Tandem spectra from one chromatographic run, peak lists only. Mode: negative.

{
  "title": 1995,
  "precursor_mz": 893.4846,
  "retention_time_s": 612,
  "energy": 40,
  "masses": [78.9575,99.9242,115.9196,141.9587,152.9946,168.0431,179.8910,196.8943,197.8945,267.8293,283.2395,297.2797,298.2825,327.2339,328.2368,574.4227,575.2829,606.3236,833.4440,833.5882,875.4744,893.4814],
  "heights": [100,23,14,8,11,6,14,25,9,5,7,32,19,35,29,6,7,6,10,77,16,45]
}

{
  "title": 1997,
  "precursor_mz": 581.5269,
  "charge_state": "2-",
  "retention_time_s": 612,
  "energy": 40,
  "masses": [86.1972,100.1627,110.4336,141.6213,180.9038,188.9020,405.3539,433.3958,504.4625,520.6337,831.0146,1149.3855],
  "heights": [77,90,79,82,86,71,92,91,90,95,81,100]
}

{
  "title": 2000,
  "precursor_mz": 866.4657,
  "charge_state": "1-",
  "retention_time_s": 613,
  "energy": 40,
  "masses": [62.9624,64.0645,78.9574,99.9244,114.9479,115.9192,116.9270,141.9592,152.9945,179.8911,180.8990,196.8943,222.9332,235.9196,247.9422,283.2646,303.2330,419.2582,463.1584,546.2307,723.5023,764.5334,779.5695,806.4236,806.5784,823.4218,848.4529,866.4669],
  "heights": [4,3,100,33,10,19,6,13,15,30,7,49,3,3,3,33,10,3,5,10,4,5,3,18,4,3,17,67]
}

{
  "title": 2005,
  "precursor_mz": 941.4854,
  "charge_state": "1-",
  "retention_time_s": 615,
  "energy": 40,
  "masses": [78.9575,110.8698,155.9011,157.9258,190.8557,194.0211,196.0378,239.1115,247.0661,283.2632,441.6616,497.2135,539.2459,555.2378,583.2346,629.2172,849.4766,907.1747],
  "heights": [100,4,7,4,4,6,11,5,4,8,5,4,13,9,22,11,15,5]
}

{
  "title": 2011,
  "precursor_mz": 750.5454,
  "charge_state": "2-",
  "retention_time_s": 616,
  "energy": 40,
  "masses": [113.9020,124.1938,127.6580,129.5721,140.0110,171.1004,174.5254,249.4395,301.2192,301.2593,303.2326,305.2481,326.5583,329.2498,331.2642,336.4613,394.7527,436.2852,750.5460],
  "heights": [4,4,4,4,10,4,5,4,4,5,11,14,4,6,85,4,5,6,100]
}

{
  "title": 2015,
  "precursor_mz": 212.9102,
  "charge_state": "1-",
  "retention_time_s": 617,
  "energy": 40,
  "masses": [68.9941,111.1072,112.9838,116.9943,118.9229,144.9891,152.9957,164.9958,172.9854,173.0005,192.9902,193.0071,212.9104],
  "heights": [4,1,6,4,100,3,2,5,3,2,13,3,26]
}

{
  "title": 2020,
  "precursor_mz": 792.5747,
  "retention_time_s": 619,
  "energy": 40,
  "masses": [59.0123,78.9575,121.9999,140.0105,196.0374,241.2171,255.2334,269.2492,283.2641,285.2586,303.2325,309.2813,329.2491,462.2984,480.3098,508.2800,732.5571],
  "heights": [3,19,2,8,4,1,6,3,59,4,5,3,100,2,9,1,5]
}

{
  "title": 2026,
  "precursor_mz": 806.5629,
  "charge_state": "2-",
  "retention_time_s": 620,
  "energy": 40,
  "masses": [140.0105,145.5572,212.0823,255.2334,256.2371,281.2475,282.2502,283.2523,284.2440,297.2796,298.2820,299.2851,327.2322,328.2363,329.2412,495.3322,554.3021,578.1057,685.7758,746.5633,806.5638,914.1722,1294.8956],
  "heights": [8,4,4,7,5,6,9,6,8,24,24,10,22,34,11,6,5,5,5,23,100,6,5]
}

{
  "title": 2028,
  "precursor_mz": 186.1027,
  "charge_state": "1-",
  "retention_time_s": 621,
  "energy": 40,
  "masses": [99.9242,115.9194,116.9945,142.8971,145.0759,158.8926,170.0716,170.0851,186.1029],
  "heights": [4,6,4,3,7,3,17,3,100]
}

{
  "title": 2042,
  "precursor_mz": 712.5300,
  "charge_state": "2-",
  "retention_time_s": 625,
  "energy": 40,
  "masses": [105.5342,111.1048,132.9535,140.0106,279.2328,293.8192,432.2891,450.2995,601.5281,712.5309,1392.1100],
  "heights": [2,2,2,3,100,2,3,5,2,56,3]
}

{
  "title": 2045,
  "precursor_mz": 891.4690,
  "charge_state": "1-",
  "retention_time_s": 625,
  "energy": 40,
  "masses": [78.9575,155.9014,196.0376,226.0337,288.9779,539.2462,555.2410,579.2042,583.2321,662.8049,799.4626],
  "heights": [100,5,10,5,6,8,6,20,43,6,21]
}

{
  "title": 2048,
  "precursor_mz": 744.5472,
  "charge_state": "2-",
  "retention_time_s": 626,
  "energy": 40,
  "masses": [109.0172,109.5469,139.5833,140.0107,196.0376,205.6225,205.8006,231.3435,255.2339,274.7994,279.2325,280.2359,281.2392,283.2638,284.2675,285.2708,464.3589,481.3120,482.3145,483.5749,677.7130,744.5479,996.8075,1430.9869],
  "heights": [1,1,1,6,3,1,1,1,1,1,60,68,28,20,27,13,1,3,2,1,1,100,1,1]
}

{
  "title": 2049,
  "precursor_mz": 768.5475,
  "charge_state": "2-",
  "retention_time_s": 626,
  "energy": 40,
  "masses": [140.0104,142.8108,156.0789,196.0372,222.5575,257.7664,272.4762,279.2332,281.2489,283.2625,284.2672,285.2711,303.2327,304.2358,305.2399,307.2641,309.2795,316.1335,768.5515],
  "heights": [7,2,2,5,2,2,2,13,22,13,16,7,22,26,11,42,31,2,100]
}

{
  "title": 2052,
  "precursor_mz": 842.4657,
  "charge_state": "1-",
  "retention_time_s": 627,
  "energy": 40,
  "masses": [72.0772,78.9575,99.9243,115.9193,139.8955,141.9592,152.9948,179.8911,196.8946,279.2336,283.2649,327.2356,373.3194,657.4945,782.4262,842.4650],
  "heights": [7,100,20,16,10,12,17,20,30,15,31,10,9,9,23,92]
}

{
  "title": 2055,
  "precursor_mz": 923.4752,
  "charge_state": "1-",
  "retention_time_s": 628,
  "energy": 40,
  "masses": [76.0761,78.9575,139.9062,150.1556,155.9018,170.8891,182.7761,187.8920,372.7473,464.3127,521.2321,523.2477,539.2432,567.2355,649.2769,831.4672],
  "heights": [6,100,6,5,8,10,6,14,6,10,7,23,31,54,8,29]
}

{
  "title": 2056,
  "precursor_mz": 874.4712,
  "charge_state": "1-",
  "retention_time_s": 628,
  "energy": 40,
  "masses": [63.0246,78.9575,99.9243,114.9478,115.9193,132.9227,135.8251,141.9597,179.8914,180.8993,192.0971,196.8950,267.2708,347.8901,403.2644,530.2347,548.2426,626.7385,724.1321,772.5309,802.9294,814.4291,856.4631,870.4429,874.4672],
  "heights": [6,100,32,6,16,5,6,5,31,7,4,38,14,6,8,20,5,6,7,6,6,20,19,6,40]
}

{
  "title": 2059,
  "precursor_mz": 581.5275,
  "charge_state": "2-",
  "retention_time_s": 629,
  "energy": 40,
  "masses": [81.4731,308.0793,341.2169,507.6899,535.5162,622.9476,785.8411],
  "heights": [52,57,58,59,100,65,64]
}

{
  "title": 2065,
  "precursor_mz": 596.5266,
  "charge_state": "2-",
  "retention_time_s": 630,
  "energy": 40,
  "masses": [104.8609,104.9452,141.1278,153.8867,205.4124,237.2234,243.4335,294.2807,299.5464,506.5447,550.5207,742.5699,1078.1556],
  "heights": [13,15,14,13,14,21,14,29,14,15,100,19,19]
}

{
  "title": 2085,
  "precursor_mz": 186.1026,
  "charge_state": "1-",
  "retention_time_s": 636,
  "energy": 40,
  "masses": [70.0596,125.0965,142.8966,145.0765,166.9923,170.0713,186.1029],
  "heights": [4,4,4,5,7,17,100]
}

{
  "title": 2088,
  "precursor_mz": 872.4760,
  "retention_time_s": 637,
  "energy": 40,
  "masses": [70.0978,78.9575,96.9586,97.9296,112.9534,113.9249,139.9643,177.8965,178.9051,194.8995,260.9709,267.2692,403.2656,446.1426,512.2093,514.0295,528.2380,656.5460,658.2126,685.3268,812.4388,854.4631,872.4785],
  "heights": [6,100,15,27,10,20,12,34,8,54,9,19,12,7,7,7,32,7,6,8,25,10,37]
}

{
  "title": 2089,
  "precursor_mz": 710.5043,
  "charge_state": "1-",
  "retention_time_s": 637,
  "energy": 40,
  "masses": [52.0462,115.9193,152.9784,158.9742,313.7411,332.0555,447.3190,470.1783,620.3953],
  "heights": [5,100,5,20,6,5,6,6,9]
}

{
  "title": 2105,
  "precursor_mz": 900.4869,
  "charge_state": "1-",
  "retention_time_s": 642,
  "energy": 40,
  "masses": [73.0315,78.9574,99.9243,128.1432,179.8904,196.8947,293.2837,468.2489,556.2481,570.6395,590.8437,624.7018,720.7340,900.4958],
  "heights": [14,100,36,19,29,74,23,18,44,17,20,17,19,46]
}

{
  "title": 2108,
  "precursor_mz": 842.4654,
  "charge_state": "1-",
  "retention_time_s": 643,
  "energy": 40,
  "masses": [74.0265,78.9576,83.0705,99.9241,114.9475,138.0358,152.9949,156.8198,160.8382,161.0887,179.8905,196.8940,279.2324,283.2660,327.2334,433.4092,774.5535,782.4215,824.4789,842.4708],
  "heights": [13,100,14,30,16,15,16,14,13,16,21,34,26,20,79,15,68,27,19,90]
}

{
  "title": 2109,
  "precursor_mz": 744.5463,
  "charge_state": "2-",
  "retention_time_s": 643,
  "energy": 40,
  "masses": [115.9199,138.4070,140.0106,145.9933,204.8801,279.2325,280.2361,281.2385,283.2641,284.2670,284.6692,285.2710,540.7003,682.0700,687.0770,716.1180,744.5480,1449.3876],
  "heights": [4,3,4,3,3,54,66,30,22,29,3,10,3,3,3,3,100,4]
}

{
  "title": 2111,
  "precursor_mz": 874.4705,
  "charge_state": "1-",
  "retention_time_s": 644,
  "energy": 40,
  "masses": [62.9624,78.9575,99.9243,114.9477,115.9194,116.9270,134.9845,141.9592,163.8956,177.9114,178.8825,179.8913,180.8987,194.8776,196.8943,219.9232,267.2694,327.2320,403.2640,487.1906,528.2181,530.2350,548.2447,772.5325,814.4294,856.4601,870.4408,874.4712],
  "heights": [3,100,31,7,16,4,2,9,3,3,4,28,10,3,48,4,16,3,10,3,4,29,4,3,15,19,5,40]
}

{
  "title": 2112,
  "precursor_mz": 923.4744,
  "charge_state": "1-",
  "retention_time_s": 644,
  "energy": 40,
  "masses": [78.9575,87.8856,139.9067,155.9022,168.1757,170.8892,180.8963,182.8323,187.8916,196.0388,214.9414,270.9684,464.3134,465.3185,496.1932,514.5779,519.2159,521.2308,523.2473,537.2328,539.2451,555.2368,567.2404,700.4011,831.4707],
  "heights": [100,4,10,6,4,7,5,3,6,4,5,4,13,9,3,4,5,9,16,5,24,7,52,4,20]
}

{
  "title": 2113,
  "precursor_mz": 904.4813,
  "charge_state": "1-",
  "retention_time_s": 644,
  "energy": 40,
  "masses": [78.9575,99.9243,109.0347,114.9474,115.9194,152.9946,179.8918,180.8992,194.8815,196.8943,297.2799,560.2444,760.9940,844.4438,886.4708,894.0779,904.4894],
  "heights": [100,29,6,9,25,13,17,10,6,28,21,24,9,12,13,8,41]
}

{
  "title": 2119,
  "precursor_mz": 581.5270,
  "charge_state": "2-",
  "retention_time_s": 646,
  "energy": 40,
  "masses": [104.9800,117.9849,128.0529,138.2728,158.4651,164.4675,199.8540,221.5443,224.0066,284.1894,358.0790,465.4151,535.5203,1161.3417],
  "heights": [36,31,31,32,35,32,32,38,35,34,41,43,100,55]
}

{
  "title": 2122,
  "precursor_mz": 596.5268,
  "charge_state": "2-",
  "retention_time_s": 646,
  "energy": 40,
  "masses": [102.8281,120.5229,294.2799,366.4671,550.5214,630.7857,918.6605],
  "heights": [26,21,26,23,100,25,32]
}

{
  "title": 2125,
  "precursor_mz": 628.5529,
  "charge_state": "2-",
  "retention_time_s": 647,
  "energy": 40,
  "masses": [92.1553,103.3209,143.9588,239.3027,283.2649,308.2953,326.3077,345.3055,503.2592,582.5479,633.9593],
  "heights": [6,6,7,7,24,11,13,7,7,100,8]
}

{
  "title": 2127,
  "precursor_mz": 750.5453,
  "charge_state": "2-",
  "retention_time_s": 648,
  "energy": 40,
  "masses": [140.0102,196.0383,233.1857,239.2366,276.0739,303.2326,331.2648,407.4216,436.2833,524.7331,732.2421,750.5455,806.2452],
  "heights": [4,6,3,6,3,24,99,3,7,4,4,100,4]
}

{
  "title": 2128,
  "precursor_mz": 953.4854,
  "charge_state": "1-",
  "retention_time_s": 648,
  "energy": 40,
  "masses": [78.9575,79.8803,81.9292,111.0772,114.0048,140.0107,194.0232,196.0377,288.9771,297.2810,298.2825,311.6852,473.7543,495.3283,553.2600,569.2551,597.2500,627.2028,771.4755,861.4836],
  "heights": [100,5,5,5,5,6,7,10,8,9,6,5,6,8,12,12,34,10,6,19]
}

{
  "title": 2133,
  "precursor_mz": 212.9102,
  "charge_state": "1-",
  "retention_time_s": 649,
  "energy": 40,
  "masses": [68.9941,82.1004,92.9948,104.9944,112.9839,116.9943,118.0846,118.9229,128.9949,136.8198,144.9895,152.9950,164.9961,173.0018,192.9903,193.0073,212.9105],
  "heights": [4,2,1,2,4,3,1,100,3,2,5,2,6,2,16,2,29]
}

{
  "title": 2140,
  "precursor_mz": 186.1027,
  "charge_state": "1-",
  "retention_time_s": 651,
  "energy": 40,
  "masses": [75.0031,97.9298,99.9244,114.0580,115.9194,116.9941,127.8879,143.8979,145.0761,158.8918,162.8710,166.9911,170.0713,184.0427,186.1028],
  "heights": [2,2,7,2,13,4,2,2,5,3,2,2,19,2,100]
}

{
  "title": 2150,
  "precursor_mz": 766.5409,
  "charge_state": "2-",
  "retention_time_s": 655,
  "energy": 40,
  "masses": [109.1414,109.9505,127.9244,132.0933,140.0105,162.9243,189.0158,196.0364,255.2336,256.2361,259.2427,283.2641,303.2327,480.3092,706.5695,732.6673,766.5409,1012.0699,1058.9717,1411.5099],
  "heights": [3,3,3,3,8,3,2,6,7,5,6,57,100,11,11,3,92,4,4,3]
}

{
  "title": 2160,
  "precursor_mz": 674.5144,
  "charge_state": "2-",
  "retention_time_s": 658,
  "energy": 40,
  "masses": [140.0113,163.0160,175.5497,196.0367,227.2009,239.2383,255.2331,275.7272,382.3358,418.2743,436.2834,521.5514,597.7742,617.1095,637.0091,659.4637,674.5146,868.4440,991.0701],
  "heights": [2,2,1,2,4,3,100,1,1,3,5,1,1,1,1,1,42,1,1]
}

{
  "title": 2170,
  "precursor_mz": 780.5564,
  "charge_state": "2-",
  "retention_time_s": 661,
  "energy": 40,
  "masses": [110.2015,122.2966,140.0101,196.0368,210.7011,259.2440,283.2652,297.2789,303.2323,398.1067,428.4536,494.3292,568.1412,743.5248,780.5565],
  "heights": [3,4,4,6,4,6,5,53,93,4,4,10,4,4,100]
}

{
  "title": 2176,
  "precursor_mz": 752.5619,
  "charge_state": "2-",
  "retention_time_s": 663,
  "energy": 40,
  "masses": [120.3653,124.5636,140.0099,201.0298,287.2739,303.2328,304.2353,331.2646,371.0804,420.2903,438.3003,752.5603,890.8179,938.9537,1001.3301],
  "heights": [3,3,6,3,3,4,3,95,3,3,13,100,3,4,3]
}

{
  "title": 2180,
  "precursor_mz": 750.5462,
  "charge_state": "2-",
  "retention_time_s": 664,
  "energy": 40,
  "masses": [139.0560,140.0104,187.4534,196.0369,230.3176,245.9471,259.3001,267.2701,272.8004,301.3799,303.2325,331.2645,351.3475,436.2836,446.3052,464.3135,750.5458,838.1227,1054.9832],
  "heights": [3,5,4,5,4,4,4,7,4,3,81,22,4,5,8,14,100,4,4]
}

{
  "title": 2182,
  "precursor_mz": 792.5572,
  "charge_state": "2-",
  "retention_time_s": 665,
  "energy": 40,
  "masses": [116.7393,121.9994,139.5666,140.0108,167.8268,176.4425,196.0368,238.1345,255.2338,256.2356,281.2482,282.2516,283.2637,284.2672,285.2578,285.7865,301.2157,311.2913,328.2359,329.2490,480.3092,612.4169,732.5850,792.5565],
  "heights": [2,3,2,5,2,2,4,2,15,8,7,7,62,4,7,3,3,3,3,81,10,2,35,100]
}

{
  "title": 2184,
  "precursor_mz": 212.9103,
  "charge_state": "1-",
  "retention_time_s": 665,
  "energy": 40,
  "masses": [68.9941,96.0650,112.9840,116.9945,118.9229,144.9896,152.9953,164.1426,164.9957,172.9848,173.0013,192.9901,193.0072,212.9103],
  "heights": [5,1,5,5,100,4,2,1,3,2,4,9,2,25]
}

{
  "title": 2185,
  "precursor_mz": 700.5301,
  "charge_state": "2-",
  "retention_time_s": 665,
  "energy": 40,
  "masses": [106.0492,107.1232,107.2061,140.0104,196.0369,227.3571,231.1032,239.2399,255.2331,281.2483,373.8839,378.9440,436.2837,452.9814,462.3007,482.2279,700.5314],
  "heights": [2,3,2,5,8,3,3,3,97,100,3,3,7,3,7,3,94]
}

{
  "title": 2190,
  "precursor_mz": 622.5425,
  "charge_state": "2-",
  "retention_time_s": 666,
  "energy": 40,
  "masses": [92.1728,101.4646,102.5031,128.6293,161.5594,240.3178,322.3115,576.5372,732.4980,740.9705,1226.8506],
  "heights": [8,9,8,7,8,10,35,100,9,9,10]
}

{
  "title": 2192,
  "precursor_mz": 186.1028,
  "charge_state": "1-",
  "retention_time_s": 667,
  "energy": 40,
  "masses": [92.9941,99.9243,101.9226,103.9010,115.9194,116.9945,127.8883,142.8970,145.0760,150.8140,158.8919,170.0714,186.1029],
  "heights": [2,12,3,2,20,6,4,2,6,2,3,18,100]
}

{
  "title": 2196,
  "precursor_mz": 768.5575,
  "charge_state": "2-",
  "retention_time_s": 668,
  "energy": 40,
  "masses": [113.6371,115.9191,120.4966,140.0110,257.3761,279.2332,281.2504,283.2643,305.2485,307.2630,309.2795,480.3093,547.9753,565.0051,700.5329,733.0655,768.5561,958.4045],
  "heights": [3,5,3,6,4,16,5,40,84,4,31,4,4,3,5,4,100,4]
}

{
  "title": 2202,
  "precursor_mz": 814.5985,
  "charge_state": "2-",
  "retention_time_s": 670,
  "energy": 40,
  "masses": [125.4008,128.4117,152.9937,157.6366,260.4151,279.2326,281.2493,321.5288,321.9515,433.2383,474.3375,492.3471,697.9181,754.5770,1262.9296,1309.8307,1388.9614],
  "heights": [2,2,3,2,2,83,5,2,2,3,4,5,3,100,3,3,3]
}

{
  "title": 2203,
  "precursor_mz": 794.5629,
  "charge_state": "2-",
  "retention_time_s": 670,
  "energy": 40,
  "masses": [115.9188,133.0743,134.0836,140.0098,196.0376,213.3446,220.5149,245.6749,279.2322,281.2481,283.2633,284.2679,285.2714,286.2618,287.2655,329.2496,330.2523,331.2552,333.2803,335.2960,437.0865,480.3088,481.3125,482.3160,794.5641,1118.3870],
  "heights": [2,2,1,7,3,2,2,2,3,2,28,26,9,6,2,25,40,16,3,2,2,2,5,3,100,2]
}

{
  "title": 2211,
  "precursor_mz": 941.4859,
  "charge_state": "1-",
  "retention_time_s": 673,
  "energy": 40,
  "masses": [78.9575,140.0105,155.9018,196.0377,270.9674,283.2649,288.9782,480.3088,481.3117,537.2262,539.2423,555.2403,583.2338,629.2196,670.0796,678.7083,849.4794],
  "heights": [100,7,5,19,6,16,6,6,10,8,12,11,51,8,6,6,16]
}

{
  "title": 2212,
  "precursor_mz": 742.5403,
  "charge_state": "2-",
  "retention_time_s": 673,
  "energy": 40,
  "masses": [115.7247,115.9192,140.0106,246.4370,279.2326,283.2639,330.2674,355.4559,380.4340,387.5219,725.0504,742.5410,875.1479],
  "heights": [4,7,6,4,100,33,3,4,4,4,4,60,5]
}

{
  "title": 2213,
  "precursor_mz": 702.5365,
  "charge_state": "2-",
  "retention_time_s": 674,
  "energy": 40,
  "masses": [123.8691,128.9897,203.8737,255.2327,256.2371,257.2395,281.2488,282.2518,283.2560,368.5699,450.2371,468.7848,531.7170,702.5370,896.1875],
  "heights": [4,4,4,25,29,13,53,64,33,4,4,5,5,100,5]
}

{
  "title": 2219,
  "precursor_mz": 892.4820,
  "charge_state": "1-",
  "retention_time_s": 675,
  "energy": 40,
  "masses": [78.9575,99.9243,115.9194,179.8912,196.8948,212.9096,283.2632,287.7297,360.1727,546.2300,892.4779],
  "heights": [100,30,19,18,53,12,22,13,16,17,55]
}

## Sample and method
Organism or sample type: Mus musculus
MS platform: Thermo Q Exactive Plus Orbitrap
Time: 2 weeks post-surgery
Treatment: sham surgery (control)
Method: negative ion mode, reversed phase C18
Material: heart
Genotype: Fgf21 floxed control (wild type)
Sample: sample source: Heart
Data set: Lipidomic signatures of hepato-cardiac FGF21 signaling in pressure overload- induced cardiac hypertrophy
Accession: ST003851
